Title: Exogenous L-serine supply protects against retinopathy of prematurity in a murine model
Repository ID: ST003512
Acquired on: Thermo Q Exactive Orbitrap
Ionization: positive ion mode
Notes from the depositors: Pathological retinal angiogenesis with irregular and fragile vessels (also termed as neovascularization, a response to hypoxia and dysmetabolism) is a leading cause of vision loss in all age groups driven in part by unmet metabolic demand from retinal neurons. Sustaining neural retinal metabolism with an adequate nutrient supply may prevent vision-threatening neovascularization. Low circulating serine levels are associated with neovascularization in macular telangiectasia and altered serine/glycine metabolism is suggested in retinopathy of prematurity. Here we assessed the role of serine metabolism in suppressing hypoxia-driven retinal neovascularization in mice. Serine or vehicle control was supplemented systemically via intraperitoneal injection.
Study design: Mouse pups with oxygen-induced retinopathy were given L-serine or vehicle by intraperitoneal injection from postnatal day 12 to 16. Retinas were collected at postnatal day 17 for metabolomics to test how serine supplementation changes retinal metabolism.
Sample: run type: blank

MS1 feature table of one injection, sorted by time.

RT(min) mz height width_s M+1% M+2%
17.76 72.0449 5.6e3 28 - -
17.78 157.0280 6.2e3 15 - -
17.78 200.1273 5.8e3 8 - -
17.80 187.1434 5.7e3 23 - -
17.80 148.0963 5.6e3 22 - -
17.82 182.1646 5.9e3 29 - -
17.85 132.0473 6.7e3 108 - -
17.89 144.9499 2.8e4 14 - -
17.89 134.1172 1.9e4 21 - -
17.89 78.9847 7.8e3 131 - -
17.92 164.1276 4.0e4 17 - -
17.92 164.0664 6.3e3 48 - -
17.92 112.0757 6.2e3 59 - -
17.92 83.0860 5.8e3 17 - -
17.92 200.0730 5.5e3 7 - -
17.94 242.9065 6.6e3 136 - -
17.98 371.1615 6.3e3 39 - -
17.98 248.1111 5.5e3 14 - -
18.01 255.0965 1.0e4 26 - -
18.01 236.8985 7.9e3 92 - -
18.01 164.1357 7.5e3 132 - -
18.01 129.0544 7.0e3 56 - -
18.01 179.9773 6.5e3 29 - -
18.03 123.0552 2.3e4 39 - -
18.03 124.1119 6.2e3 32 - -
18.05 267.1078 8.1e3 216 - -
18.05 154.1334 6.6e3 23 - -
18.05 142.9383 6.0e3 26 - -
18.10 107.0857 5.7e3 46 - -
18.12 147.0548 7.1e3 41 - -
18.15 111.1169 6.9e3 143 - -
18.15 311.2611 6.1e3 56 - -
18.17 144.9507 2.5e4 18 - -
18.17 276.9198 1.7e4 223 - -
18.17 74.0856 7.6e3 6 - -
18.17 148.0963 6.2e3 28 - -
18.17 338.8689 6.0e3 19 - -
18.19 240.0038 9.9e3 227 - -
18.19 137.0455 8.6e3 399 - -
18.21 282.0467 1.5e4 223 - -
18.21 439.1410 1.1e4 204 - -
18.21 229.1426 7.3e3 121 - -
18.21 200.0730 6.2e3 11 - -
18.21 150.0545 5.7e3 114 - -
18.21 474.8923 5.7e3 12 - -
18.21 225.1953 5.7e3 113 - -
18.24 74.1085 1.0e4 32 - -
18.24 81.0703 8.4e3 179 - -
18.26 298.9016 1.3e4 226 - -
18.26 217.9494 9.1e3 177 - -
18.26 73.0766 6.6e3 35 - -
18.26 276.1068 6.5e3 43 - -
18.26 382.8754 5.8e3 23 - -
18.26 279.2309 5.6e3 19 - -
18.28 105.9536 4.3e4 25 - -
18.28 307.0264 3.5e4 276 - -
18.28 185.1166 8.2e3 201 - -
18.28 400.8863 6.3e3 44 - -
18.28 200.0043 5.6e3 5 - -
18.31 349.0733 3.9e4 245 - -
18.31 142.9478 2.9e4 291 - -
18.31 225.0413 6.5e3 53 - -
18.31 242.1045 5.8e3 12 - -
18.35 144.9497 2.9e4 17 - -
18.38 159.1123 5.5e3 15 - -
18.38 221.8674 5.5e3 12 - -
18.40 112.0394 5.8e3 6 - -
18.42 251.0312 9.1e3 172 - -
18.42 380.9157 5.7e3 19 - -
18.44 137.0706 3.0e4 22 - -
18.47 222.0241 6.2e3 28 - -
18.47 94.0654 6.1e3 57 - -
18.49 220.9246 3.8e4 287 - -
18.49 274.9306 1.5e4 222 - -
18.49 105.1105 1.1e4 28 - -
18.49 279.2309 6.0e3 23 - -
18.51 318.9376 7.8e3 197 - -
18.51 314.2678 6.5e3 87 - -
18.51 326.8428 6.2e3 28 - -
18.51 258.9747 5.7e3 26 - -
18.54 133.0969 5.6e3 28 - -
18.58 365.1041 1.3e4 218 - -
18.58 285.0067 9.5e3 170 - -
18.58 399.3457 7.4e3 15 - -
18.58 259.1894 6.3e3 62 - -
18.58 83.0860 5.6e3 50 - -
18.61 152.0913 3.8e4 152 - -
18.61 145.1080 1.4e4 18 - -
18.61 391.9592 8.5e3 228 - -
18.61 142.0860 6.6e3 51 - -
18.61 400.8862 5.9e3 25 - -
18.63 190.0501 1.8e4 277 - -
18.63 357.1458 6.7e3 66 - -
18.63 98.0603 5.8e3 34 - -
18.65 96.9576 3.4e4 285 - -
18.65 283.0441 1.1e4 181 - -
18.65 124.1119 7.9e3 51 - -
18.65 338.8688 6.2e3 25 - -
18.65 218.0149 5.9e3 18 - -
18.65 218.1490 5.7e3 15 - -
18.65 191.1100 5.5e3 44 - -
18.68 192.1588 6.3e3 41 - -
18.68 110.0601 5.6e3 52 - -
18.70 100.0395 7.1e3 47 - -
18.70 200.0077 6.8e3 106 - -
18.70 331.0627 6.0e3 14 - -
18.70 360.9050 5.8e3 23 - -
18.72 151.0112 9.1e3 302 - -
18.72 112.0394 7.4e3 15 - -
18.72 171.0992 7.2e3 50 - -
18.72 131.1176 6.0e3 83 - -
18.72 184.0727 5.9e3 15 - -
18.74 154.1333 6.3e3 33 - -
18.77 342.8534 3.9e4 15 - -
18.77 354.9244 8.7e3 10 - -
18.77 182.1646 6.0e3 47 - -
18.79 146.9483 1.0e4 8 - -
18.81 364.8353 2.0e4 16 - -
18.81 264.0363 8.2e3 145 - -
18.81 386.8170 7.6e3 14 - -
18.81 198.9702 6.0e3 36 - -
18.84 145.0130 2.7e4 8 - -
18.84 83.0496 8.0e3 512 - -
18.86 382.8757 5.5e3 33 - -
18.88 240.0000 2.9e4 240 - -
18.88 216.0347 1.0e4 259 - -
18.88 352.9078 8.6e3 196 - -
18.88 156.1014 8.4e3 37 - -
18.88 433.3302 8.1e3 61 - -
18.88 242.1045 6.7e3 44 - -
18.90 122.0712 8.2e3 303 - -
18.90 172.1690 7.1e3 34 - -
18.90 316.2835 6.9e3 203 - -
18.90 135.1013 6.1e3 51 - -
18.90 157.0280 6.1e3 18 - -
18.93 277.9813 1.1e4 168 - -
18.93 235.1684 8.4e3 230 - -
18.93 153.0905 6.4e3 76 - -
18.93 279.9137 5.8e3 11 - -
18.93 138.0910 5.5e3 41 - -
18.95 109.0761 1.1e4 84 - -
18.95 118.0319 8.4e3 59 - -
18.95 324.1462 7.4e3 157 - -
18.95 164.9200 6.8e3 132 - -
18.97 145.0138 2.7e4 8 - -
18.97 144.9508 2.3e4 8 - -
18.97 126.1024 1.5e4 32 - -
18.97 142.0860 5.9e3 7 - -
18.97 337.9478 5.7e3 11 - -
18.97 213.0725 5.6e3 69 - -
19.00 78.3574 7.4e3 48 - -
19.00 382.3150 6.5e3 18 - -
19.00 88.4581 6.0e3 94 - -
19.00 198.1846 5.8e3 8 - -
19.00 243.2059 5.5e3 44 - -
19.00 259.1221 5.5e3 36 - -
19.04 105.9535 3.7e4 5 - -
19.04 231.0651 8.8e3 204 - -
19.04 112.0870 6.6e3 79 - -
19.04 319.0079 5.9e3 34 - -
19.04 150.0262 5.5e3 23 - -
19.06 112.0951 7.1e3 116 - -
19.06 341.0140 5.6e3 8 - -
19.11 326.8429 6.3e3 41 - -
19.11 222.0242 5.9e3 22 - -
19.11 192.1588 5.6e3 39 - -
19.13 105.9536 4.2e4 14 - -
19.13 235.0600 3.4e4 281 - -
19.13 145.0133 2.7e4 10 - -
19.13 396.9148 1.2e4 194 - -
19.13 130.9326 1.0e4 153 - -
19.13 125.0901 6.9e3 135 - -
19.13 311.2612 6.4e3 23 - -
19.16 137.1070 7.8e3 127 - -
19.16 279.2308 6.0e3 21 - -
19.16 123.0803 5.9e3 17 - -
19.16 187.1435 5.8e3 36 - -
19.16 134.0809 5.7e3 7 - -
19.18 161.0916 6.1e3 29 - -
19.18 69.8930 5.8e3 125 - -
19.20 144.9499 2.8e4 7 - -
19.20 78.3572 6.8e3 74 - -
19.20 164.1358 6.5e3 62 - -
19.20 171.0992 5.7e3 44 - -
19.22 220.9900 1.5e4 237 - -
19.22 84.6756 6.9e3 120 - -
19.22 293.0622 6.1e3 23 - -
19.25 188.1751 9.5e3 201 - -
19.25 184.1802 7.0e3 251 - -
19.27 172.1690 6.2e3 23 - -
19.27 83.0860 6.2e3 50 - -
19.27 111.0805 5.5e3 14 - -
19.34 164.0663 5.7e3 21 - -
19.36 182.1646 6.6e3 50 - -
19.36 139.9876 6.3e3 37 - -
19.36 145.1331 5.9e3 119 - -
19.39 239.9965 7.9e3 226 - -
19.41 135.1012 5.6e3 29 - -
19.46 144.9506 2.6e4 15 - -
19.46 299.9632 1.0e4 130 - -
19.46 99.0919 6.1e3 26 - -
19.46 112.0394 5.9e3 25 - -
19.46 73.0765 5.7e3 55 - -
19.48 196.9537 1.0e4 259 - -
19.48 100.0246 6.5e3 7 - -
19.48 105.0741 6.1e3 51 - -
19.50 316.9776 2.8e4 233 - -
19.50 241.0306 1.3e4 197 - -
19.50 98.0603 7.3e3 68 - -
19.50 338.8689 6.7e3 59 - -
19.50 212.1637 6.4e3 39 - -
19.50 120.1018 6.4e3 24 - -
19.50 94.0654 6.2e3 69 - -
19.50 286.9670 5.6e3 35 - -
19.50 274.2730 5.5e3 8 - -
19.52 240.9972 2.0e4 229 - -
19.52 138.0910 6.5e3 8 - -
19.52 136.1117 6.4e3 72 - -
19.55 282.0508 1.0e4 112 - -
19.55 210.1957 8.5e3 325 - -
19.55 287.2359 5.9e3 43 - -
19.59 145.0131 2.8e4 21 - -
19.62 198.9427 1.8e4 214 - -
19.62 433.3301 6.3e3 28 - -
19.64 177.1268 7.5e3 351 - -
19.64 154.1334 6.6e3 72 - -
19.64 266.0737 5.6e3 54 - -
19.66 208.9900 1.6e4 172 - -
19.66 131.1176 6.2e3 24 - -
19.66 74.0856 5.8e3 10 - -
19.66 400.8864 5.7e3 46 - -
19.69 225.0413 6.9e3 58 - -
19.76 382.3150 6.8e3 99 - -
19.78 359.0243 8.6e3 215 - -
19.78 213.0725 6.6e3 63 - -
19.78 218.1491 6.0e3 26 - -
19.80 146.9482 1.2e4 46 - -
19.80 276.1067 7.3e3 166 - -
19.80 192.1587 5.6e3 18 - -
19.82 288.2019 7.5e3 113 - -
19.82 122.0079 6.7e3 73 - -
19.82 195.0869 6.0e3 26 - -
19.82 309.2259 5.9e3 15 - -
19.82 130.0608 5.5e3 19 - -
19.85 227.1130 5.9e3 10 - -
19.87 112.0393 7.4e3 18 - -
19.87 313.9115 6.3e3 76 - -
19.87 399.3456 6.0e3 12 - -
19.89 139.9875 5.9e3 15 - -
19.92 174.0380 6.1e3 26 - -
19.94 84.6768 6.4e3 18 - -
19.94 259.1219 5.6e3 29 - -
19.94 159.1123 5.6e3 25 - -
19.96 105.0449 8.9e3 72 - -
19.99 105.9535 4.3e4 12 - -
19.99 290.0850 5.8e3 17 - -
19.99 142.0859 5.7e3 54 - -
19.99 136.0753 5.5e3 17 - -
20.01 116.0818 2.2e4 25 - -
20.01 171.9588 8.4e3 233 - -
20.01 118.0318 6.4e3 143 - -
20.01 107.0857 5.9e3 15 - -
20.03 86.0821 2.6e4 12 - -
20.03 294.9715 1.3e4 209 - -
20.03 150.0261 6.3e3 34 - -
20.03 293.1151 6.0e3 32 - -
20.05 253.9450 2.1e4 222 - -
20.05 314.2677 6.3e3 110 - -
20.05 335.9088 5.7e3 18 - -
20.08 87.0938 7.4e3 55 - -
20.10 86.1114 2.4e4 25 - -
20.10 132.0472 6.6e3 51 - -
20.12 145.0133 2.8e4 10 - -
20.12 298.9292 6.2e3 90 - -
20.12 73.0765 6.1e3 11 - -
20.15 277.0884 2.7e4 277 - -
20.15 251.0311 7.1e3 33 - -
20.15 94.0654 6.5e3 15 - -
20.15 222.0240 5.9e3 34 - -
20.17 221.8673 5.7e3 72 - -
20.19 116.0019 3.0e4 485 - -
20.19 113.0539 6.7e3 75 - -
20.19 258.9457 6.5e3 36 - -
20.21 275.9269 2.2e4 218 - -
20.21 120.9821 5.9e3 7 - -
20.21 136.1117 5.9e3 81 - -
20.24 78.3575 6.9e3 77 - -
20.24 164.0663 5.7e3 23 - -
20.26 112.0757 6.2e3 171 - -
20.28 200.9970 7.0e3 25 - -
20.28 156.1014 6.9e3 45 - -
20.28 215.1569 5.6e3 25 - -
20.31 86.1114 1.8e4 37 - -
20.31 252.9110 7.2e3 11 - -
20.31 191.0726 6.0e3 40 - -
20.31 161.0915 5.7e3 69 - -
20.33 259.1895 5.8e3 11 - -
20.35 400.8861 6.5e3 40 - -
20.35 286.9671 5.9e3 18 - -
20.37 74.0856 9.5e3 51 - -
20.37 224.0478 7.6e3 156 - -
20.40 206.0240 7.9e3 255 - -
20.42 105.9535 4.0e4 10 - -
20.42 297.0212 3.5e4 240 - -
20.42 236.8985 8.1e3 114 - -
20.42 200.0076 8.0e3 62 - -
20.42 99.0807 6.1e3 19 - -
20.44 187.1434 6.7e3 167 - -
20.47 122.0079 7.1e3 65 - -
20.47 84.6755 6.9e3 77 - -
20.49 198.9702 1.0e4 36 - -
20.49 322.8464 9.7e3 323 - -
20.49 293.0621 6.8e3 80 - -
20.49 290.8667 5.9e3 38 - -
20.49 287.2357 5.5e3 25 - -
20.51 76.0762 2.8e4 43 - -
20.51 155.0785 1.4e4 33 - -
20.51 332.9514 9.3e3 194 - -
20.53 112.0394 5.9e3 23 - -
20.56 200.0730 6.7e3 69 - -
20.56 203.1382 6.2e3 19 - -
20.60 417.8641 1.6e4 10 - -
20.60 353.9349 1.1e4 97 - -
20.60 169.1330 7.2e3 229 - -
20.60 78.9847 6.2e3 21 - -
20.63 258.9457 8.5e3 28 - -
20.63 320.2420 8.0e3 641 - -
20.63 439.1409 5.9e3 18 - -
20.65 74.1084 1.1e4 73 - -
20.65 192.1587 7.1e3 37 - -
20.65 129.0544 6.5e3 22 - -
20.65 177.0591 6.1e3 15 - -
20.65 107.0857 5.8e3 19 - -
20.67 145.0134 2.7e4 36 - -
20.67 433.3300 6.6e3 63 - -
20.67 145.1331 6.3e3 14 - -
20.72 126.0660 5.6e3 43 - -
20.74 109.0761 7.6e3 108 - -
20.74 137.1070 5.7e3 54 - -
20.77 146.9482 1.1e4 25 - -
20.77 226.0909 7.5e3 291 - -
20.77 150.0545 6.6e3 37 - -
20.77 279.9016 6.5e3 59 - -
20.77 236.9085 5.9e3 10 - -
20.79 274.8928 1.6e4 192 - -
20.79 294.8760 1.3e4 47 - -
20.79 73.0653 6.2e3 54 - -
20.79 231.0536 5.9e3 55 - -
20.79 225.1953 5.9e3 85 - -
20.79 382.8755 5.7e3 65 - -
20.79 304.9349 5.6e3 47 - -
20.81 380.9156 7.4e3 83 - -
20.81 112.0394 7.3e3 18 - -
20.81 316.8580 6.9e3 22 - -
20.81 356.8790 6.2e3 44 - -
20.81 207.1584 5.5e3 24 - -
20.83 112.0870 1.1e4 46 - -
20.83 124.1119 6.9e3 77 - -
20.83 322.8249 6.3e3 32 - -
20.86 78.3574 6.7e3 26 - -
20.86 217.9494 5.5e3 26 - -
20.88 144.9498 2.7e4 51 - -
20.88 86.0825 1.1e4 43 - -
20.88 338.8688 7.7e3 110 - -
20.88 280.9277 5.5e3 21 - -
20.88 99.0806 5.5e3 8 - -
20.93 98.0603 6.8e3 58 - -
20.93 212.1636 5.9e3 47 - -
20.95 280.8983 7.1e3 72 - -
20.95 120.0807 6.2e3 14 - -
20.97 189.1339 3.1e4 26 - -
20.97 137.9835 1.6e4 291 - -
20.97 144.1380 6.0e3 14 - -
21.00 238.9626 6.4e3 65 - -
21.04 324.8445 1.2e4 300 - -
21.04 94.0654 7.6e3 247 - -
21.04 236.9084 7.1e3 37 - -
21.09 324.1461 6.5e3 197 - -
21.11 135.1012 5.8e3 87 - -
21.13 231.0651 9.8e3 62 - -
21.13 298.9292 8.4e3 81 - -
21.13 122.0077 6.2e3 8 - -
21.13 264.0363 5.6e3 18 - -
21.16 131.1176 3.8e4 40 - -
21.16 420.3176 7.8e3 222 - -
21.16 251.1761 5.7e3 11 - -
21.18 203.9549 9.5e3 64 - -
21.18 246.0759 6.9e3 70 - -
21.18 364.9128 6.6e3 45 - -
21.20 278.9021 3.8e4 120 - -
21.20 110.0601 7.1e3 65 - -
21.20 274.2730 5.9e3 88 - -
21.23 264.9537 2.3e4 64 - -
21.23 128.9804 8.6e3 11 - -
21.23 164.1357 7.2e3 123 - -
21.23 171.0992 5.9e3 15 - -
21.23 304.2471 5.9e3 21 - -
21.23 153.0905 5.5e3 10 - -
21.25 162.9285 3.7e4 72 - -
21.25 242.9719 3.2e4 179 - -
